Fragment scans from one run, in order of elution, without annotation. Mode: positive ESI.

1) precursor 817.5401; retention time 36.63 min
120.9653 5
163.1106 23
184.0721 31
219.1728 100
339.2871 9
359.2546 4
381.2384 5
459.2459 7
479.2136 8
481.2303 6

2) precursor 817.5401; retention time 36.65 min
184.0116 5
219.1411 7
459.2228 16
479.2235 27
481.1952 9
576.2652 78
632.2621 100
687.7379 4
688.3895 15
799.4855 8

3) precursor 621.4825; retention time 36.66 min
159.0993 6
237.1715 7
241.1915 11
271.2158 14
311.2782 28
335.1452 17
433.1214 15
509.2656 31
565.1990 100
566.1047 6

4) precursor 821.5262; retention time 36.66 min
184.0722 100
185.0761 14
219.1735 16
337.2717 68
386.1678 37
387.2866 32
604.3313 40
638.4778 27
649.5123 29
821.5344 14

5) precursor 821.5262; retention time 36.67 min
337.1935 100
386.1278 14
387.2307 90
496.2657 29
604.4797 34
649.4756 38
723.5052 12
762.4716 35
763.4675 14
803.6418 62

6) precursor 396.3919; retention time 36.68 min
308.1406 21
321.1072 30
322.0989 30
336.1785 38
337.2119 38
351.3756 57
355.2146 24
361.2964 26
378.3572 100
379.3864 64

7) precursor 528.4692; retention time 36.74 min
353.3075 32
387.2621 71
465.4291 39
468.2645 22
469.4740 21
470.4959 63
483.4971 31
510.3272 100
511.4188 76
519.5695 24

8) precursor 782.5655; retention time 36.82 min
183.9981 99
453.2161 7
597.4778 69
598.2528 5
599.5642 4
641.4796 100
642.1974 3
722.6378 5
723.5127 41
764.5985 9

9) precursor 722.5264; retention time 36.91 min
184.0182 29
450.3723 4
468.3106 45
478.3848 13
496.3615 100
497.3643 2
663.3859 7
704.6357 7

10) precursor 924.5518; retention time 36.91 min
109.0277 6
127.0382 17
184.0718 21
225.0132 4
261.0355 11
264.2666 100
282.2777 8
502.4935 4
763.4485 4
837.4243 9

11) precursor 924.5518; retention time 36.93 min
264.1974 56
502.5568 72
520.5244 100
739.5939 44
763.5083 31
837.5592 33
839.4821 25
865.5057 25
906.5778 24
907.4016 26

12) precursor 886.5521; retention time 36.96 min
626.6914 6
683.6161 4
701.6749 8
799.4926 5
826.6454 4
827.7330 4
843.3379 4
850.5737 100
857.2819 3
868.5980 25

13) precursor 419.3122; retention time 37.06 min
71.0953 13
85.0591 23
113.0504 11
127.0811 67
141.0269 11
148.9637 6
261.0349 19
275.0797 100
289.0550 16
293.0852 25

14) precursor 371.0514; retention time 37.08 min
129.1234 3
194.9933 19
241.1966 5
259.1670 12
282.9827 5
294.9679 9
311.1070 13
328.9867 69
353.0285 19
355.0636 100

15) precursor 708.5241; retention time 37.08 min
124.9990 6
184.0719 100
185.0755 26
186.0761 11

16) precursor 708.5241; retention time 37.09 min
184.0067 46
184.9537 15
185.9403 6
449.3035 5
523.5759 6
567.5328 10
650.4994 100
663.3408 11
690.4932 11
691.5242 5

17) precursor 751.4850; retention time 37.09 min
124.9989 2
184.0720 100
185.0756 15
267.2088 4
285.2195 4
313.2715 20
359.2552 5

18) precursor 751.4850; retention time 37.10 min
184.0610 82
185.0694 13
267.1218 22
285.2382 17
313.2249 73
359.2137 57
364.2307 9
365.2956 11
551.3673 9
733.4821 100

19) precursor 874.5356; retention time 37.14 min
184.0629 10
672.6207 8
689.5632 100
714.5526 8
787.5054 10
800.8815 5
814.5421 5
815.7104 14
856.6166 37
857.6078 12

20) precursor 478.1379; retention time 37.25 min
328.2334 6
419.2198 16
421.1772 5
430.1390 14
433.1986 5
434.3279 14
443.5284 6
460.3479 8
461.3621 57
462.1425 100

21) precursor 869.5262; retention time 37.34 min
104.1063 2
124.9993 2
184.0720 100
185.0760 11
207.9960 2
311.2365 4
385.2722 6
387.2872 9
697.5150 4
869.5220 12

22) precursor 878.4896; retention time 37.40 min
282.9233 16
597.5722 5
619.4917 100
620.4116 5
637.5856 6
672.5391 4
694.5062 32
781.5260 3
792.4818 11
861.5836 5

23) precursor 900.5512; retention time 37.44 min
124.9367 4
184.0721 36
185.0779 3
286.9883 23
304.9980 3
485.2002 34
509.2069 6
572.2153 9
813.4370 100
814.4386 4

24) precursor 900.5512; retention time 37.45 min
286.9527 30
572.1824 9
599.3750 4
715.6743 5
813.4568 100
814.5170 36
826.5433 5
840.6323 5
841.4703 4
882.5684 6

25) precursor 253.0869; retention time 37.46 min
138.1281 27
178.1165 19
193.1610 8
195.0307 16
196.1199 80
207.1233 6
210.8981 25
217.1523 7
235.1617 100
236.1530 43

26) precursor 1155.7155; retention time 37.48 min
522.4679 37
630.5164 24
651.4929 26
683.6249 31
700.5964 27
702.7263 38
848.7152 60
1057.5405 31
1124.2603 48
1137.8278 100

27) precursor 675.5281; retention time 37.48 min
184.0722 100
185.0756 28
186.0763 12

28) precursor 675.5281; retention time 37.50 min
184.0186 100
185.0004 34
186.0104 13
616.4062 4
657.5133 16

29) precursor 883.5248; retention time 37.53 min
623.4850 43
697.5240 9
698.5266 100
699.3875 2
785.5237 2
865.4993 2

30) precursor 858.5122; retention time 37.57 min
598.5031 11
671.5551 10
672.5911 14
673.5181 100

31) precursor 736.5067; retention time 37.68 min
184.0297 100
185.0111 30
185.9615 7
479.4238 3
497.3935 3
498.5152 2
551.5333 3
595.6323 10
718.6178 8
719.5708 4

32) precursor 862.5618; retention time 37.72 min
184.1302 5
520.5381 38
538.5969 8
677.7213 14
775.6219 6
788.5898 8
803.5120 15
826.6267 5
844.6611 100
845.5355 6

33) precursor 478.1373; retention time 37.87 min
371.1791 6
419.1616 7
420.2046 3
429.0900 5
433.3174 22
445.3289 3
446.2135 2
459.5140 2
460.9782 100

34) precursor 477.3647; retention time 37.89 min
221.0595 5
222.0830 8
370.1470 45
419.2578 8
431.4022 6
432.3899 20
444.1591 9
459.5560 73
460.2175 100
461.0372 13

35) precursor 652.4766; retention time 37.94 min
124.9991 2
184.0722 100
185.0757 29
186.0764 15

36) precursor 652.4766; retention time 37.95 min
183.9820 100
184.9893 32
185.9648 16
589.4556 2

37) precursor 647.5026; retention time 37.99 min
171.0796 3
183.9793 100
203.1166 3
269.1409 5
319.2828 2
337.3041 8
361.2807 25
367.2422 2
629.4886 18

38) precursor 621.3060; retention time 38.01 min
321.0754 2
377.1015 5
453.1684 2
509.1966 13
565.2610 100
566.1822 3
591.4235 3
603.4411 2

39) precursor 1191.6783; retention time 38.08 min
261.0266 23
279.0371 9
321.0475 3
380.2445 4
542.2967 14
722.5499 4
884.6021 100
1147.7009 5
1191.6881 4

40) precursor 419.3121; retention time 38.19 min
71.0716 7
85.0879 22
127.0684 55
141.0710 10
149.0208 12
261.0469 19
275.0455 100
289.0546 17
293.0873 21
401.1951 9

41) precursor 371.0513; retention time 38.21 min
129.0266 2
147.1069 3
194.9642 12
241.1568 2
259.0912 8
295.0098 8
311.0175 6
328.9357 47
353.1008 13
355.0062 100

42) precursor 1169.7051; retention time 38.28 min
554.6324 41
767.2426 20
855.7924 11
878.5756 100
1066.4443 14
1098.8463 10
1109.8643 20
1135.7872 11
1143.0406 27
1152.1196 25

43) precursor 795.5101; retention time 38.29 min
95.0846 6
184.0719 100
185.0753 13
269.2235 4
293.2243 8
311.2334 9
313.2715 74
385.2707 17
433.2372 3
725.7163 4

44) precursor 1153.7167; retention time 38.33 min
264.3260 10
502.5388 15
520.5873 34
682.6000 33
700.6284 20
844.7081 29
846.6566 8
862.7141 11
1093.5497 7
1135.7604 100

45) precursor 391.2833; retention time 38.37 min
71.0986 11
113.0797 36
148.9722 100
166.9807 20
233.0764 4
261.1076 24
279.0872 100
280.0273 2
373.3269 8
374.2796 5

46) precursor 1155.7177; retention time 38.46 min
609.4443 23
782.9307 43
919.0432 28
935.6555 24
1070.5018 50
1110.0070 24
1126.2634 33
1133.4817 45
1137.1328 100
1138.6526 40

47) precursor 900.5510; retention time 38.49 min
184.0718 70
215.8275 7
245.2377 8
485.2010 35
509.2037 16
569.1528 8
602.9223 7
730.6283 9
813.4357 100
815.4644 12

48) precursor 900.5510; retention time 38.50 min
286.9880 12
573.4913 14
715.6815 18
813.4673 100
814.5491 40
815.4456 15
840.3929 18
842.5660 19
882.6418 32
891.3234 15

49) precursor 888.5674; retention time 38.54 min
485.2531 66
497.2254 27
511.2614 65
703.4545 83
801.6593 37
814.7271 30
828.6694 69
829.5068 86
852.6147 25
870.6274 100

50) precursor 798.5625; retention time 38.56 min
183.9960 7
526.3176 14
544.4159 23
657.5199 14
739.5210 4
780.5470 100
781.7542 3

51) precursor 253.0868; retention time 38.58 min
138.0887 34
154.1516 5
178.0638 26
194.1629 5
194.9872 11
196.1041 69
210.9780 20
217.1425 4
235.1213 100
236.1068 38

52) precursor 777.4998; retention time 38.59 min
129.0538 7
155.0093 6
184.0721 100
185.0758 13
269.2246 12
293.2244 22
311.2348 37
313.2715 62
385.2710 49
777.5021 8

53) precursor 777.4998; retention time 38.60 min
184.0555 7
293.2401 19
311.1791 21
313.2479 29
367.3007 4
385.2373 100
386.2172 6
449.2517 8
653.6443 5
759.4897 49

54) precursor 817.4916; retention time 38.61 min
120.9654 6
184.0721 41
185.0758 4
195.0015 14
313.2717 17
385.2713 11
407.2528 4
415.2192 10
433.2299 100
505.2272 6

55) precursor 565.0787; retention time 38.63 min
109.1007 3
116.9672 9
184.0712 10
195.0348 100
258.9214 3
268.9487 6
310.9943 8
329.0054 14
371.0531 13
424.3911 3

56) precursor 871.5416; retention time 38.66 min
184.0021 36
385.3272 71
389.2988 89
611.5449 28
686.6791 92
699.7103 36
784.4236 24
811.4321 28
813.5684 23
853.5936 100

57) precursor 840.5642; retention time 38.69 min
124.9367 5
124.9992 6
184.0721 100
198.9730 10
313.2722 4
437.2014 82
438.2049 63
509.2001 14
510.2040 18
766.4277 4

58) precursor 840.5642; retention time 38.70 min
313.2208 13
385.2582 100
437.1887 31
438.1768 24
623.4479 33
655.5417 41
759.6199 11
777.5076 15
795.5275 14
822.5071 12

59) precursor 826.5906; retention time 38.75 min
184.0255 100
327.1867 14
609.6593 4
641.6101 4
643.3674 3
667.6405 3
685.6082 18
686.4291 3
739.5359 9
808.6281 14

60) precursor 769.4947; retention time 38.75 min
120.9655 14
184.0720 100
195.0014 41
267.2091 15
285.2198 36
311.2557 22
313.2718 46
339.2870 24
341.2454 36
597.4804 20

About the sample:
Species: Mus musculus
Material: lung
Method: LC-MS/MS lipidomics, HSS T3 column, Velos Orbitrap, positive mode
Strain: C57BL/6J
Data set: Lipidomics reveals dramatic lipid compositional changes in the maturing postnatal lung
